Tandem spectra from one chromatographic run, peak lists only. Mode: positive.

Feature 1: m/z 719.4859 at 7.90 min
89.0572: 617; 133.0845: 589
177.1113: 346; 232.1301: 302
358.2686: 229; 715.4517: 266
715.9563: 999; 716.4568: 770
716.9536: 320; 719.4845: 523

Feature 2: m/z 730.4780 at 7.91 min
89.0572: 19; 117.0890: 11
133.0843: 17; 175.1318: 10
177.1118: 15; 233.1743: 10
719.4860: 17; 728.0002: 143
728.5013: 120; 730.4774: 999

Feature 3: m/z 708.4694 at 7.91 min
89.0577: 28; 133.0847: 52
177.1119: 40; 221.1376: 21
243.1514: 18; 265.1639: 14
697.4731: 18; 705.9876: 92
706.4869: 78; 708.4643: 999

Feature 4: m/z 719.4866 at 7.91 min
89.0571: 827; 133.0849: 843
177.1115: 584; 232.1292: 470
254.1429: 364; 358.2712: 321
715.9559: 999; 716.4573: 854
716.9600: 461; 719.4844: 762

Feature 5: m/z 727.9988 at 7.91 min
89.0568: 137; 108.0833: 103
117.0889: 174; 133.0836: 168
175.1311: 180; 177.1120: 116
204.1531: 107; 233.1741: 151
697.4704: 103; 727.9996: 999

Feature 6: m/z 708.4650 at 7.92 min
89.0572: 19; 133.0849: 19
177.1109: 18; 199.1245: 9
221.1367: 10; 697.4719: 16
697.9755: 16; 705.9862: 127
706.4879: 103; 708.4644: 999

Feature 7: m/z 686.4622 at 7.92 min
89.0576: 555; 117.0888: 206
133.0843: 747; 177.1115: 662
199.1241: 275; 221.1377: 455
243.1525: 313; 265.1650: 221
683.9722: 999; 684.4739: 859

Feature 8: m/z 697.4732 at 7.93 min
89.0576: 823; 133.0843: 871
177.1107: 579; 210.1155: 389
232.1292: 484; 254.1443: 416
693.9422: 999; 694.4424: 726
694.9440: 427; 697.4705: 662

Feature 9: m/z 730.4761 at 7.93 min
108.0838: 32; 115.0723: 32
117.0880: 67; 133.0847: 34
137.1055: 34; 175.1330: 52
233.1740: 61; 728.0010: 94
728.5002: 241; 730.4772: 999

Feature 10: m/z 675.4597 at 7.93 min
89.0567: 648; 133.0846: 551
177.1105: 325; 210.1153: 214
276.1576: 198; 358.2709: 205
671.9287: 999; 672.4280: 608
672.9337: 208; 675.4616: 295

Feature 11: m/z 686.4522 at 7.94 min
89.0568: 22; 133.0839: 27
177.1110: 26; 199.1258: 12
221.1377: 20; 675.4608: 20
675.9608: 18; 683.9737: 120
684.4730: 83; 686.4513: 999

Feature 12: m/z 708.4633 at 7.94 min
89.0576: 23; 117.0890: 21
133.0845: 19; 175.1321: 24
177.1127: 13; 233.1745: 20
697.4727: 16; 705.9846: 97
706.4850: 75; 708.4645: 999

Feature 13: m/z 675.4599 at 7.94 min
89.0568: 999; 133.0842: 860
166.0894: 493; 177.1117: 621
210.1152: 505; 232.1299: 529
254.1422: 643; 671.9293: 957
672.4303: 774; 675.4578: 601

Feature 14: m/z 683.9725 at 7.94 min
89.0572: 296; 117.0897: 70
133.0842: 247; 177.1111: 248
221.1381: 124; 243.1507: 65
265.1657: 74; 675.4594: 156
675.9632: 178; 683.9733: 999

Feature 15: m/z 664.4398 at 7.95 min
89.0573: 29; 133.0847: 33
177.1111: 30; 199.1241: 15
221.1378: 25; 653.4476: 21
653.9500: 14; 661.9593: 106
662.4602: 78; 664.4377: 999

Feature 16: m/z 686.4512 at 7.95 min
89.0571: 18; 133.0850: 15
177.1122: 14; 653.4473: 15
653.9468: 13; 675.4568: 15
675.9633: 13; 683.9726: 93
684.4733: 77; 686.4507: 999

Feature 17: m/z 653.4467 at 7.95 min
89.0564: 999; 133.0840: 698
177.1107: 509; 188.1024: 602
210.1161: 432; 232.1296: 632
254.1421: 528; 649.9164: 866
650.4178: 672; 653.4486: 604

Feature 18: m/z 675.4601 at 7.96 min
89.0574: 939; 133.0848: 999
177.1115: 750; 232.1289: 757
254.1420: 593; 671.9297: 643
672.4226: 959; 672.9272: 668
673.4264: 478; 675.4610: 596

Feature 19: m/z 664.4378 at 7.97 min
89.0573: 17; 133.0842: 21
177.1118: 17; 221.1381: 8
653.4460: 25; 653.9498: 16
654.4481: 7; 661.9595: 105
662.4605: 76; 664.4376: 999

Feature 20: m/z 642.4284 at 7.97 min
89.0576: 34; 133.0841: 45
177.1112: 32; 199.1252: 16
221.1379: 24; 631.4354: 18
631.9337: 16; 639.9468: 67
640.4488: 51; 642.4242: 999

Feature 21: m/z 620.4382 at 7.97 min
89.0571: 933; 133.0843: 999
155.0964: 311; 177.1116: 977
199.1251: 337; 221.1382: 511
243.1520: 287; 265.1642: 280
540.0052: 588; 617.9287: 259

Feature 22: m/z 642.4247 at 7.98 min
89.0574: 16; 133.0847: 19
177.1111: 18; 221.1383: 10
631.4333: 24; 631.9354: 17
632.4414: 7; 639.9471: 89
640.4486: 65; 642.4247: 999

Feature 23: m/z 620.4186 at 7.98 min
89.0571: 59; 133.0849: 59
177.1115: 55; 199.1241: 26
221.1381: 30; 540.0072: 29
609.9200: 22; 617.9327: 52
618.4346: 48; 620.4112: 999

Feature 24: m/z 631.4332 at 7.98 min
89.0577: 999; 133.0845: 870
166.0892: 422; 177.1105: 524
188.1020: 457; 232.1275: 411
254.1409: 385; 627.8976: 434
628.4005: 417; 631.4340: 405

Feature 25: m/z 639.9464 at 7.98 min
89.0564: 204; 117.0901: 74
133.0843: 255; 144.0753: 88
177.1114: 209; 609.4196: 74
609.9261: 78; 631.4304: 256
631.9338: 270; 639.9470: 999

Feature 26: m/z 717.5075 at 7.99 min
117.0895: 713; 175.1330: 435
186.1234: 999; 215.1433: 879
244.1649: 673; 273.1866: 709
302.2079: 403; 389.2491: 588
447.2930: 651; 505.3330: 532

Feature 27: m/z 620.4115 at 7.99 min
89.0569: 25; 133.0849: 25
177.1120: 24; 221.1380: 17
540.0013: 16; 609.4207: 24
609.9208: 20; 617.9323: 66
618.4344: 56; 620.4107: 999

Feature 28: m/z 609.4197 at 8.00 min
89.0570: 999; 133.0845: 831
144.0755: 337; 166.0889: 482
177.1113: 537; 188.1019: 458
210.1151: 627; 232.1283: 439
605.8868: 472; 606.3865: 458

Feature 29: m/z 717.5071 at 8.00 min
117.0897: 729; 186.1233: 999
215.1453: 860; 244.1654: 791
273.1872: 713; 389.2505: 430
447.2943: 762; 505.3352: 533
563.3763: 483; 621.4174: 388

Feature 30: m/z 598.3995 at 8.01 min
89.0569: 31; 133.0842: 40
177.1112: 33; 199.1246: 14
221.1380: 23; 587.4073: 24
587.9070: 18; 595.9208: 52
596.4205: 39; 598.3979: 999

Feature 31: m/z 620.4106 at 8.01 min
89.0566: 14; 133.0847: 20
245.9371: 14; 455.9858: 14
540.0052: 39; 558.0196: 15
609.4218: 25; 617.9329: 52
618.4330: 47; 620.4108: 999

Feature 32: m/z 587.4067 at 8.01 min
89.0571: 938; 133.0844: 999
144.0766: 373; 166.0891: 621
177.1124: 471; 188.1024: 673
210.1149: 541; 232.1280: 522
584.3752: 473; 587.4070: 448

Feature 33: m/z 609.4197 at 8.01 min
89.0572: 999; 133.0839: 589
177.1100: 425; 188.1010: 379
210.1152: 357; 232.1295: 370
358.2723: 308; 606.3851: 531
606.8838: 375; 607.3840: 357

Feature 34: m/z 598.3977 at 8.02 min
89.0574: 17; 133.0834: 18
177.1118: 14; 188.1032: 9
232.1287: 11; 587.4060: 26
587.9083: 19; 595.9193: 49
596.4185: 34; 598.3973: 999

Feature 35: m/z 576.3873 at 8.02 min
89.0569: 43; 133.0845: 47
155.0984: 18; 177.1115: 43
221.1381: 23; 565.3928: 25
565.8970: 19; 573.9059: 24
574.4073: 27; 576.3842: 999

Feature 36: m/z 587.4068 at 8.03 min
89.0570: 741; 133.0843: 999
144.0751: 391; 166.0892: 589
177.1110: 526; 188.1019: 558
210.1155: 535; 232.1293: 586
254.1434: 394; 584.3723: 442

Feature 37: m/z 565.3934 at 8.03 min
89.0573: 999; 133.0848: 733
166.0893: 432; 177.1114: 398
188.1020: 744; 210.1147: 425
232.1292: 382; 254.1412: 410
439.2559: 319; 562.3640: 454

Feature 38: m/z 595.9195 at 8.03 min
89.0569: 487; 133.0849: 342
177.1111: 349; 210.1172: 180
461.2690: 187; 565.3967: 181
565.8939: 165; 587.4039: 589
587.9080: 478; 595.9205: 999

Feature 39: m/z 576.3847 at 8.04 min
89.0578: 21; 133.0846: 23
177.1115: 19; 199.1252: 9
221.1378: 11; 565.3930: 25
565.8971: 20; 573.9079: 29
574.4066: 28; 576.3852: 999

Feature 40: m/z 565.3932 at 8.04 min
89.0575: 999; 133.0846: 881
144.0755: 327; 166.0891: 609
177.1111: 425; 188.1025: 622
210.1155: 442; 232.1299: 426
254.1418: 322; 439.2491: 399

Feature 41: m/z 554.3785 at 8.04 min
89.0571: 63; 133.0842: 60
155.0982: 25; 177.1114: 55
199.1254: 24; 221.1375: 18
543.3828: 21; 543.8834: 19
551.8922: 15; 554.3718: 999

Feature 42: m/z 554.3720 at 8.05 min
89.0574: 24; 133.0847: 32
177.1118: 25; 199.1250: 11
221.1388: 11; 543.3827: 23
543.8833: 18; 551.8938: 21
552.3951: 16; 554.3718: 999

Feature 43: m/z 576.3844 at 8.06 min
89.0574: 23; 133.0848: 14
177.1127: 19; 188.1028: 18
439.2481: 12; 565.3898: 15
565.8964: 12; 573.9041: 23
574.4063: 28; 576.3843: 999

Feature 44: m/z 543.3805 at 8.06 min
89.0573: 999; 133.0845: 659
144.0763: 443; 166.0895: 468
177.1111: 343; 188.1019: 534
210.1169: 421; 254.1423: 285
417.2373: 280; 543.3832: 245

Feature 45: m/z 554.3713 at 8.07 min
89.0570: 13; 133.0845: 19
177.1116: 11; 188.1015: 11
417.2380: 12; 543.3800: 24
543.8814: 23; 551.8934: 19
552.3973: 16; 554.3714: 999

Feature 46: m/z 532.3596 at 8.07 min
89.0574: 39; 133.0849: 42
155.0982: 16; 177.1116: 38
188.1039: 15; 221.1399: 16
395.2267: 16; 521.3655: 15
521.8658: 18; 532.3582: 999

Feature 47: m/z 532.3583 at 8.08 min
89.0575: 19; 133.0844: 20
177.1107: 17; 188.1035: 10
232.1293: 10; 395.2263: 10
521.3675: 21; 521.8679: 18
529.8798: 10; 532.3580: 999

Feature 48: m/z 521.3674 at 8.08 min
89.0572: 999; 133.0844: 633
144.0761: 358; 166.0879: 456
177.1106: 279; 188.1028: 847
210.1164: 429; 232.1288: 403
254.1427: 199; 395.2243: 279

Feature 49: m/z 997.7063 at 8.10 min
993.7501: 20; 994.7568: 7
997.7069: 999

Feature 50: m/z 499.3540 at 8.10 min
89.0573: 999; 133.0848: 759
144.0764: 589; 166.0894: 620
177.1105: 357; 188.1026: 881
210.1153: 632; 232.1296: 315
254.1437: 268; 373.2105: 409

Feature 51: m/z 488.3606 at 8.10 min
80.0515: 197; 89.0574: 980
102.0657: 257; 124.0793: 185
133.0842: 999; 146.0922: 223
155.0972: 373; 177.1115: 796
199.1255: 256; 221.1393: 323

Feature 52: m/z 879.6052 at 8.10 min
821.5980: 84; 822.6033: 29
823.6100: 9; 875.0967: 22
875.6007: 38; 876.0983: 26
876.6106: 7; 876.6641: 9
879.6044: 999

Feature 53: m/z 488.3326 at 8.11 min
89.0575: 36; 133.0844: 46
146.0922: 11; 155.0979: 19
177.1116: 42; 199.1226: 12
221.1367: 21; 351.2001: 15
477.3416: 21; 488.3318: 999

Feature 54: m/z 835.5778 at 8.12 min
117.0882: 6; 777.5712: 75
778.5753: 19; 779.5863: 6
831.5719: 17; 831.6299: 14
832.0655: 9; 832.6315: 8
833.5895: 6; 835.5789: 999

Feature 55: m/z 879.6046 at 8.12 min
821.5952: 70; 822.6049: 27
823.5997: 10; 875.0944: 47
875.6005: 81; 876.0981: 55
876.6097: 13; 876.6432: 15
877.1003: 7; 879.6047: 999

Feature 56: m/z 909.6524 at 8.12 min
905.6987: 15; 906.7050: 8
909.6529: 999

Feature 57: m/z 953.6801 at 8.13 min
949.7280: 19; 953.6796: 999

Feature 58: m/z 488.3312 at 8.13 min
89.0575: 8; 133.0832: 20
155.0973: 8; 177.1133: 9
188.1045: 13; 221.1387: 8
351.2021: 20; 477.3396: 18
477.8447: 10; 488.3313: 999

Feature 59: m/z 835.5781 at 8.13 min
117.0891: 11; 777.5696: 89
778.5738: 26; 831.5735: 35
832.0779: 14; 832.5542: 8
832.5958: 8; 835.5776: 999

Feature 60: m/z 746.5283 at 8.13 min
117.0886: 640; 186.1240: 872
215.1450: 764; 244.1651: 999
273.1868: 643; 447.2937: 670
505.3358: 463; 563.3756: 603
621.4179: 511; 689.5161: 471
